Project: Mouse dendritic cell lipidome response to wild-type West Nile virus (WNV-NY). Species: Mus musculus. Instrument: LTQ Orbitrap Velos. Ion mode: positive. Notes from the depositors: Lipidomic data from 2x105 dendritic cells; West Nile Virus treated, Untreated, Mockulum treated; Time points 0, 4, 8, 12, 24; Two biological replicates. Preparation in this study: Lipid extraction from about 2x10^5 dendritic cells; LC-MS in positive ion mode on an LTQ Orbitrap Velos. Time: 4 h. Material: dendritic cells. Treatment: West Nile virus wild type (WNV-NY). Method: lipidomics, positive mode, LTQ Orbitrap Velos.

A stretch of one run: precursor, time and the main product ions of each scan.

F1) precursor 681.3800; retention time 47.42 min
664.6741;0.30
663.8323;0.39
650.2305;0.32
646.4005;0.34
627.2065;0.35
623.3168;0.22
622.4309;1.00
597.6842;0.38
531.1567;0.20
384.4024;0.24

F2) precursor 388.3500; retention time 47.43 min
371.2381;0.53
350.3969;0.47
188.1618;0.39
188.1516;0.42
177.2205;0.46
167.9230;0.48
147.8874;0.45
133.0873;1.00

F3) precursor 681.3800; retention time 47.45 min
664.6084;0.15
663.6837;0.57
646.3689;0.30
628.4250;0.12
627.1804;0.15
623.5170;0.20
622.4072;1.00
546.9476;0.13
344.4264;0.11
266.2766;0.11

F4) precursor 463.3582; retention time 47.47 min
446.2628;0.24
445.3251;1.00
442.1763;0.13
435.3071;0.10
417.3945;0.11
409.1119;0.08
403.3776;0.30
391.3790;0.11
378.4242;0.14
205.0391;0.10

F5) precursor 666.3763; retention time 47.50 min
621.3157;1.00
565.2531;0.16
509.1896;0.39
453.1269;0.07
433.1584;0.05
335.1800;0.11
279.1170;0.09
271.2080;0.07
223.0538;0.03

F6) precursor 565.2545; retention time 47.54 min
556.6716;0.04
548.5388;0.04
547.4141;0.09
509.2733;1.00
453.2567;0.13
335.1399;0.20
279.1261;0.05
271.2359;0.07
241.1994;0.05
215.1560;0.05

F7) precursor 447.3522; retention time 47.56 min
431.1909;0.39
430.2219;0.09
429.2172;0.40
402.3766;0.09
335.2300;0.06
307.1173;0.45
289.1692;1.00
288.3497;0.10
141.0868;0.74
99.0954;0.16

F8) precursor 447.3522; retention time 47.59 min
447.3531;0.17
431.1398;0.36
430.3095;0.09
429.3745;0.23
412.0634;0.10
389.2595;0.06
307.2429;0.30
289.1137;1.00
288.2554;0.09
141.1006;0.70

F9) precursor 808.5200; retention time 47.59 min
808.5220;1.00
590.3531;0.07
589.3497;0.08
588.3458;0.02
372.1828;0.03
371.1805;0.10
370.1773;0.10
241.1586;0.02
219.1763;0.02
152.0083;0.05

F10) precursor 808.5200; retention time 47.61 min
591.4200;0.08
590.3544;0.59
589.3618;1.00
588.2935;0.28
549.6409;0.09
537.5505;0.09
372.2267;0.17
371.1920;0.33
370.1659;0.47
241.0576;0.07

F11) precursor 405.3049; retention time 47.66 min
387.3139;0.42
289.2163;0.70
279.1234;0.32
275.2512;0.45
261.1639;0.48
247.1281;1.00
149.0958;0.52
141.1411;0.50
127.1185;0.33
99.0948;0.52

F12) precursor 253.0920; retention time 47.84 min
235.1967;1.00
217.1732;0.21
211.0500;0.70
207.1687;0.19
195.0662;0.33
193.0481;0.75
177.0649;0.38
175.0010;0.54
151.0273;0.13
133.0885;0.16

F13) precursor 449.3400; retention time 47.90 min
433.2023;0.56
432.3670;1.00
430.8584;0.54
391.2709;0.47
389.2075;0.54
386.0336;0.44
367.0848;0.45
337.1754;0.50
332.2661;0.50
291.1985;0.52

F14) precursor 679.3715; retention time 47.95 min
662.5319;1.00
661.5025;0.52
622.6306;0.26
619.3943;0.20
598.2012;0.21
581.5932;0.32
577.4125;0.32
533.6682;0.42
484.4501;0.22
383.2069;0.19

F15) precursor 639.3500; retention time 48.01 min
631.1299;0.05
622.3765;0.74
621.3099;0.21
620.5031;0.08
604.1931;0.06
583.3268;1.00
582.2466;0.23
541.6303;0.06
526.3455;0.06
433.1808;0.19

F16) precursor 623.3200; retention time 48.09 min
623.3234;1.00
511.1926;0.01
435.1637;0.10
434.1612;0.11
433.1563;0.05
378.0970;0.01
271.2068;0.01
148.1212;0.01
147.1182;0.02
117.0125;0.01

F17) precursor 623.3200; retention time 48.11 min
567.2397;1.00
566.2172;0.28
511.1503;0.32
510.1964;0.14
435.2076;0.09
434.2301;0.11
417.1275;0.28
337.2245;0.08
336.2085;0.09
335.2520;0.06

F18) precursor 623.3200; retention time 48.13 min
567.2851;1.00
566.3433;0.22
511.2234;0.37
510.2173;0.15
435.1644;0.10
434.2353;0.12
417.2460;0.30
361.1043;0.07
337.1749;0.10
336.2589;0.10

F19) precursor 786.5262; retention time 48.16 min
777.8217;0.42
769.4303;1.00
768.3059;0.45
751.9005;0.27
740.9023;0.34
728.4438;0.25
727.4631;0.32
697.0677;0.32
295.1795;0.43
184.0632;0.33

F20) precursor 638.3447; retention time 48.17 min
582.2514;1.00
581.2469;0.07
526.1880;0.29
525.1844;0.08
394.0944;0.07
393.0911;0.08
337.0253;0.04
173.1559;0.03

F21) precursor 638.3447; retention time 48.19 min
621.2271;0.55
583.3596;0.06
582.2482;1.00
581.2144;0.13

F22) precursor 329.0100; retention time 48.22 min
268.2658;0.09
252.9997;0.03
195.0378;0.08
176.9907;0.14
174.9938;0.25
98.9852;1.00

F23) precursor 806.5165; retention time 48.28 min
806.5068;0.70
589.5154;0.21
588.3334;1.00
535.5635;0.03
371.1660;0.06
370.1435;0.56
241.0973;0.10

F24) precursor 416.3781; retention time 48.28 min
361.9435;0.34
361.0975;1.00
304.2627;0.39
297.2802;0.50
249.8539;0.33
238.8579;0.34
229.0029;0.66
165.0318;0.82
147.1178;0.65
147.0221;0.42

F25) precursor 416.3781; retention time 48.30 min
399.2808;0.13
398.3199;0.26
371.2897;1.00
361.0823;0.24
356.2184;0.10
328.0558;0.06
305.1497;0.10
304.2387;0.12
303.3612;0.07
279.0604;0.08

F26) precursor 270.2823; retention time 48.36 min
253.2006;0.10
252.2342;0.26
158.1169;1.00

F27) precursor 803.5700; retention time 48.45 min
786.7677;0.37
785.9133;0.86
773.6064;0.16
745.5520;0.30
741.7189;0.21
709.5028;0.12
269.1688;0.15
221.2029;0.23
220.1846;0.58
219.0993;1.00

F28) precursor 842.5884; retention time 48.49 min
833.7574;0.40
825.3557;1.00
824.2827;0.60
799.2554;0.65
798.3403;0.57
757.2677;0.66
587.5784;0.77
586.8296;0.43
585.4636;0.44
560.5596;0.35

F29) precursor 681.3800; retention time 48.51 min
668.3389;0.30
664.4745;0.32
663.5186;1.00
662.7949;0.21
646.1427;0.37
637.4680;0.24
622.3384;0.67
621.4003;0.29
616.3715;0.21
397.2543;0.55

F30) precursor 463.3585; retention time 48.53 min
446.2540;0.25
445.4755;1.00
427.7035;0.18
422.2766;0.11
417.3107;0.13
407.4072;0.07
405.3417;0.17
403.3384;0.19
335.2471;0.07
211.1746;0.14

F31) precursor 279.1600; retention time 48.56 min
270.3258;0.07
261.2370;0.84
237.1259;0.08
223.1115;0.39
205.1541;1.00
195.1460;0.07
187.1838;0.18
167.0852;0.19
149.0441;0.55
123.0875;0.10

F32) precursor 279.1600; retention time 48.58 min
263.1880;0.08
262.3078;0.10
261.2535;0.66
243.2283;0.08
223.2587;0.25
205.0785;1.00
204.2516;0.07
187.0584;0.06
167.1637;0.08
149.0427;0.49

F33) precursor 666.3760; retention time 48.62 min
621.3168;1.00
565.2542;0.16
509.1905;0.38
453.1280;0.06
433.1586;0.04
335.1806;0.10
279.1174;0.08
271.2085;0.07

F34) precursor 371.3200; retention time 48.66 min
355.0812;0.21
353.1305;0.10
328.9568;0.39
295.0563;0.03
259.1751;1.00
241.0823;0.23
195.1248;0.07
147.0211;0.21
129.0212;0.29
111.0560;0.06

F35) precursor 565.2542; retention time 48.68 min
547.4626;0.05
510.1325;0.03
509.2078;1.00
453.1791;0.08
335.2273;0.17
309.3736;0.05
281.2579;0.03
279.1002;0.07
271.1514;0.12
241.2350;0.03

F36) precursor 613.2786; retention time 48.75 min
596.3371;1.00
595.4868;0.68
557.2939;0.85
556.5410;0.19
553.2350;0.18
528.0215;0.22
358.1233;0.39
357.0760;0.18
355.1876;0.20
340.0670;0.24

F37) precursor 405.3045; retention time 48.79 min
387.3622;0.49
293.0918;0.30
289.1905;0.68
279.1483;0.20
275.1276;0.90
261.1215;1.00
247.1167;0.87
148.9983;0.83
141.1704;0.65
127.0912;0.45

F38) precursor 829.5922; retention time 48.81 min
818.2621;0.12
812.5872;0.39
811.6891;0.16
810.9961;0.12
707.4791;0.12
573.4915;0.58
572.8546;0.26
571.6520;0.18
503.1121;0.14
219.1487;1.00

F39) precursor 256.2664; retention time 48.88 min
238.2770;1.00
228.2563;0.48
224.2333;0.28
210.2691;0.10
197.1330;0.14
195.2435;0.14
116.1253;0.09
111.1242;0.34
88.0865;0.09
71.0960;0.09

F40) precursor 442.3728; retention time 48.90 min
432.8338;0.18
425.3264;0.90
424.3511;1.00
407.2744;0.15
398.3304;0.13
397.2669;0.16
387.2516;0.20
384.2947;0.13
383.0673;0.18
295.3216;0.13

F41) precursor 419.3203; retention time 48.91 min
414.7303;0.28
397.3552;0.24
293.7254;0.24
286.0482;0.30
220.7572;0.24
193.1061;0.27
170.8499;0.27
170.0179;0.24
149.0250;1.00
126.9852;0.26

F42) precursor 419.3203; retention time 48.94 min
412.9286;0.14
402.1955;0.32
401.3490;0.73
392.4082;0.14
293.2767;1.00
279.3327;0.14
275.1134;0.84
167.0691;0.14
127.0518;0.88
123.0615;0.14

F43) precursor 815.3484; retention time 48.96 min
687.5610;0.06
679.8163;0.07
609.5347;0.08
521.1154;0.07
260.9422;0.06
195.0381;1.00
184.0748;0.13
133.0937;0.06
116.9690;0.33
97.9520;0.06

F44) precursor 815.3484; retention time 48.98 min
798.6177;0.24
797.8337;0.21
796.8767;0.20
770.8596;0.09
674.5939;0.12
630.5419;0.10
628.5311;0.12
559.5397;0.20
361.9439;0.09
194.9003;1.00

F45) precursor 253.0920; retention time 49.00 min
235.1728;1.00
224.9592;0.11
221.2332;0.09
211.0920;0.43
197.1706;0.12
195.0603;0.25
193.0150;0.55
175.0193;0.17
151.0701;0.07
123.0998;0.09

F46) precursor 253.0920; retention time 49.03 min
236.2253;0.15
235.2058;1.00
217.2770;0.19
211.0439;0.66
207.1073;0.18
197.0757;0.15
195.1015;0.33
192.9993;0.77
177.0996;0.34
133.1098;0.09

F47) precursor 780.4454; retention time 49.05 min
768.2355;0.25
763.4011;0.42
762.4603;0.84
746.7119;0.25
674.4965;1.00
563.4973;0.26
535.6894;0.44
509.3669;0.39
495.5679;0.25
453.3322;0.29

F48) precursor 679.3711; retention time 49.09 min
670.8626;0.35
662.4821;1.00
661.5259;0.56
621.3166;0.15
619.6177;0.12
601.5992;0.13
600.4017;0.30
474.9482;0.14
427.0130;0.18
184.0702;0.25

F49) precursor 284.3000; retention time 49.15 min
267.2307;1.00
266.3238;0.33
256.2062;0.31
249.9098;0.05
249.2357;0.36
242.2027;0.05
222.8813;0.10
187.0329;0.06
170.1572;0.05
158.1985;0.32

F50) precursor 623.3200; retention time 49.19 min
623.3227;1.00
435.1637;0.10
434.1609;0.14
433.1578;0.07
378.0971;0.01
377.0937;0.01
322.0318;0.01
244.9982;0.01
148.1224;0.01
147.1180;0.02

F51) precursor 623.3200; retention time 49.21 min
567.2798;1.00
566.3337;0.25
511.2206;0.35
510.2086;0.14
435.2464;0.07
434.1943;0.12
417.1737;0.27
337.2380;0.09
336.1508;0.09
272.1652;0.08

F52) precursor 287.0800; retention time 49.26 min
287.0836;0.32
244.2656;0.04
224.9673;0.05
177.0692;1.00
162.9747;0.03
160.9780;0.05
125.0011;0.05
98.9853;0.04
97.0058;0.05

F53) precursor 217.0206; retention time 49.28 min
199.1068;0.53
189.2012;0.34
185.1024;0.12
174.9416;0.26
173.0603;1.00
156.1471;0.18
155.1650;0.50
147.0930;0.50
111.0721;0.09
107.0628;0.24

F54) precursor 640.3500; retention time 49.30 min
623.5391;1.00
622.6880;0.11
621.7194;0.04
597.0323;0.03
595.4174;0.06
584.2745;0.12
341.2675;0.03

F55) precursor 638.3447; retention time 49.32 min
582.2515;1.00
581.2456;0.18
526.1871;0.28
525.1819;0.10
470.1269;0.04
394.0952;0.08
393.0909;0.06
324.0118;0.03

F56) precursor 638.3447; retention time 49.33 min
621.3572;0.56
620.5206;0.06
583.2275;0.05
582.2844;1.00
581.2523;0.14
526.2443;0.04

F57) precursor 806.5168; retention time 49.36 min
806.5267;0.72
589.4021;0.27
588.3558;1.00
535.6262;0.04
371.2181;0.08
370.1159;0.47
241.1494;0.11

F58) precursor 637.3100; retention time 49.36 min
637.3113;0.37
581.2484;1.00
525.1851;0.17
393.0901;0.05

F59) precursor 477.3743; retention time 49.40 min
477.3782;1.00
468.9138;0.08
460.4033;0.31
459.4099;0.75
453.7870;0.09
441.7730;0.08
417.3060;0.09
389.4343;0.09
239.2159;0.09
197.0850;0.12

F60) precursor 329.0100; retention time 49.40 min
268.2658;0.17
195.0379;0.13
176.9908;0.06
174.9938;0.11
98.9852;1.00

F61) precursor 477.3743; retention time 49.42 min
460.4006;0.90
459.4542;1.00
449.4449;0.14
435.5110;0.16
431.6579;0.19
419.4304;0.10
417.4161;0.12
406.1547;0.10
362.0334;0.18
307.3122;0.11

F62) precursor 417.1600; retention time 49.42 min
417.1627;1.00
361.0997;0.14
305.0377;0.03
229.0040;0.08
199.0469;0.03
181.0365;0.03
165.0327;0.06
147.1185;0.04
147.0217;0.06
117.0110;0.15

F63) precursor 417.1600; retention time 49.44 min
400.2880;0.07
399.3568;0.10
387.1646;0.08
361.0428;1.00
335.2267;0.08
305.0840;0.15
279.1605;0.09
275.1955;0.06
215.1516;0.07
165.0087;0.17

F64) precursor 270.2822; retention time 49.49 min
253.2234;0.06
252.1515;0.15
224.2809;0.04
158.1246;1.00

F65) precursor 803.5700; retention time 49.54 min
786.5634;0.29
785.7103;0.11
784.8683;0.07
759.3687;0.06
730.7596;0.07
730.0807;0.06
221.2241;0.16
220.1308;0.77
219.1661;1.00
204.1585;0.06

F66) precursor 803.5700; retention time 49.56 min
786.4001;0.54
785.3671;0.23
730.4523;0.16
729.3567;0.06
717.6932;0.04
561.3760;0.04
221.1523;0.15
220.1774;0.59
219.0860;1.00
204.1457;0.04

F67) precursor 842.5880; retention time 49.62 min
825.2999;1.00
824.3912;0.51
807.1639;0.72
785.1517;0.74
743.6428;0.35
600.5747;0.34
587.4521;0.45
585.5582;0.53
558.2686;0.43
514.2880;0.33

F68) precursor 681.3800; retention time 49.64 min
672.6010;0.20
664.4628;0.38
663.3536;0.55
646.3772;0.29
637.6222;0.23
629.4238;0.18
622.4118;1.00
621.4502;0.59
586.2419;0.35
397.3117;0.18

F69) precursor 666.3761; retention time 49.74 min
621.3166;1.00
565.2538;0.16
509.1903;0.39
453.1277;0.07
433.1587;0.04
335.1804;0.11
279.1172;0.09
271.2086;0.07

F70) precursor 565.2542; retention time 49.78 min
548.3257;0.06
547.3315;0.05
509.2095;1.00
453.1718;0.08
335.1136;0.15
309.3559;0.04
279.1074;0.07
271.2002;0.13
241.2307;0.04
215.1995;0.04

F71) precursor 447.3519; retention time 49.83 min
431.1202;0.15
430.2918;0.12
429.3685;0.14
335.3973;0.04
307.1721;0.28
289.0884;1.00
149.0094;0.07
141.1422;0.50

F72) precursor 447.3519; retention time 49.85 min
439.3470;0.07
431.2639;0.18
430.3438;0.12
429.2937;0.27
402.9091;0.07
335.3333;0.08
307.2446;0.33
289.1422;1.00
149.0181;0.10
141.0961;0.82

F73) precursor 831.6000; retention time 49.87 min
814.4801;0.66
813.6444;0.47
788.0090;0.55
574.6403;0.47
573.7436;0.34
441.3263;0.34
413.3130;0.44
355.0888;0.82
220.2064;0.45
219.1578;1.00

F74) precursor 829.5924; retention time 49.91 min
812.6696;0.07
811.7695;0.06
810.8219;0.03
744.1125;0.04
573.5477;0.04
219.1068;1.00
203.1158;0.04

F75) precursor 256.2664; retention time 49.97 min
239.2199;0.93
238.2350;1.00
220.2009;0.19
214.1405;0.17
211.2451;0.18
178.2017;0.16
162.0293;0.08
153.1302;0.11
127.1175;0.14
111.0698;0.11

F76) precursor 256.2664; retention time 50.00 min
239.0797;0.34
238.1750;1.00
229.0727;0.11
228.2152;0.43
224.0687;0.12
214.1754;0.09
200.0758;0.11
196.0783;0.19
180.1225;0.19
172.0395;0.09

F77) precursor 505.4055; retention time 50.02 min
496.9999;0.49
488.3716;1.00
487.4292;0.96
478.3660;0.14
461.0029;0.18
459.2735;0.24
431.4328;0.15
421.3812;0.16
419.7239;0.16
282.9607;0.14

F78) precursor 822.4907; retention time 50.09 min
804.6115;0.54
766.5289;0.21
604.2793;0.62
586.4011;0.14
577.6781;0.26
563.4262;0.24
551.6301;1.00
549.5170;0.83
535.5281;0.14
523.4572;0.38

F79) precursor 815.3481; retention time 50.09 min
773.7771;0.04
278.6938;0.05
233.1565;0.06
200.8719;0.04
195.0380;1.00
193.1005;0.04
189.8977;0.04
184.0748;0.15
130.8870;0.04
116.9692;0.19

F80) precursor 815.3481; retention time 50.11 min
803.7515;0.10
798.6719;0.09
797.6371;0.16
796.6274;0.08
668.6449;0.10
630.5753;0.21
612.2325;0.08
559.5094;0.13
335.3564;0.07
195.0720;1.00

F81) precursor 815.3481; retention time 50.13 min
798.5640;0.12
797.7084;0.26
796.8354;0.14
730.3435;0.09
657.0198;0.12
630.4348;0.10
559.5947;0.14
556.0641;0.09
219.1708;0.13
194.9742;1.00

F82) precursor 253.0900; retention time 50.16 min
235.1734;1.00
221.1829;0.12
211.0894;0.48
197.1475;0.11
195.0430;0.33
193.0743;0.37
176.9951;0.22
151.1156;0.18
123.1344;0.14
59.0734;0.14

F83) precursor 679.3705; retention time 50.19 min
662.4971;1.00
661.2544;0.59
654.1665;0.21
649.4515;0.33
621.2556;0.23
619.3071;0.48
601.8736;0.17
536.4180;0.38
485.2865;0.20
466.8940;0.18

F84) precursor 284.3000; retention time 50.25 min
267.1964;1.00
266.2448;0.17
256.2884;0.21
249.2528;0.60
247.2382;0.07
223.0203;0.07
214.1190;0.08
200.1517;0.08
172.0928;0.07
158.1791;0.34

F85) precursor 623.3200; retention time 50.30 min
623.3231;1.00
435.1639;0.09
434.1613;0.18
433.1582;0.09
378.0989;0.02
377.0953;0.01
295.1117;0.01
245.0000;0.02
148.1216;0.02
147.1181;0.02

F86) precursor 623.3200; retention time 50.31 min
567.3303;1.00
566.3488;0.27
511.2283;0.34
510.2074;0.19
434.1890;0.22
433.2752;0.11
417.1786;0.19
337.1819;0.10
336.1930;0.09
272.2130;0.07

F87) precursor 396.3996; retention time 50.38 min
303.0201;0.04
241.0646;0.40
239.0479;0.04
223.0540;1.00
205.0433;0.04
195.0581;0.04
175.0167;0.04
159.0819;0.09
147.0218;0.04
143.0869;0.04

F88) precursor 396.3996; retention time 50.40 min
396.3958;0.27
387.2816;0.06
379.2387;0.19
378.3414;0.31
338.2863;0.05
337.3050;0.08
336.1584;0.09
241.0492;0.10
222.9983;1.00
205.1298;0.05

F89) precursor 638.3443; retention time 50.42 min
582.2524;1.00
581.2485;0.14
526.1888;0.28
525.1831;0.07
453.0968;0.06
394.0958;0.12
365.9851;0.05
355.9989;0.06
264.8795;0.06
102.9748;0.05

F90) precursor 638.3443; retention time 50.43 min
622.2017;0.04
621.3015;1.00
583.1851;0.05
582.2390;0.61
581.3783;0.11

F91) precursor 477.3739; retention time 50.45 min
460.3933;0.63
459.4651;1.00
432.2552;0.21
421.3581;0.25
419.4008;0.18
417.3194;0.22
403.3411;0.17
319.3929;0.20
285.1575;0.14
224.9965;0.42

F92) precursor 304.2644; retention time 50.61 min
287.2777;0.75
286.3126;1.00
275.8553;0.25
258.2356;0.58
248.0897;0.63
244.2126;0.53
222.9054;0.34
178.2168;0.40
150.1799;0.33
121.1335;0.31

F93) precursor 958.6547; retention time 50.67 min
941.8823;0.92
940.9525;0.66
923.7916;1.00
873.9005;0.89
810.6254;0.51
688.7971;0.37
634.7941;0.30
525.9150;0.37
405.1419;0.24
385.2801;0.28

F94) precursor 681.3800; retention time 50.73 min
664.5116;0.14
663.4170;0.08
646.3209;0.08
636.9528;0.12
628.2587;0.11
622.3746;1.00
621.7148;0.29
616.1129;0.09
586.2552;0.08
531.9312;0.06

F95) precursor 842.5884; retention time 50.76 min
825.2092;0.87
824.3141;1.00
807.9309;0.55
730.2877;0.57
657.5536;0.38
599.4548;0.44
586.6263;0.56
585.5287;0.73
568.7116;0.45
551.5895;0.43

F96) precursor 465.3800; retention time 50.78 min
448.4786;0.08
447.4095;0.31
429.4623;0.04
421.3546;0.04
420.3490;1.00
419.4834;0.17
393.3259;0.09
375.4383;0.04
211.0485;0.06
197.0723;0.03

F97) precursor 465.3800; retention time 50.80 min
448.4753;0.10
447.3956;0.23
420.3136;1.00
419.2553;0.15
393.4287;0.07
383.4222;0.03
375.4233;0.06
211.0364;0.06
192.9497;0.05

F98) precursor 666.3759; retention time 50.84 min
621.3162;1.00
565.2536;0.15
509.1899;0.39
453.1266;0.07
433.1583;0.05
335.1802;0.12
279.1172;0.08
271.2082;0.07
223.0544;0.03

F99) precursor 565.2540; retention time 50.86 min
509.1682;1.00
453.1582;0.08
335.1603;0.17
279.1191;0.07
271.1847;0.11
241.1805;0.04
215.0762;0.05

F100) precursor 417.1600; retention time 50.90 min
399.3940;0.05
387.2271;0.08
361.0582;1.00
335.1039;0.10
305.0782;0.13
279.0600;0.08
215.1491;0.04
211.0110;0.05
164.9888;0.09
147.0480;0.04
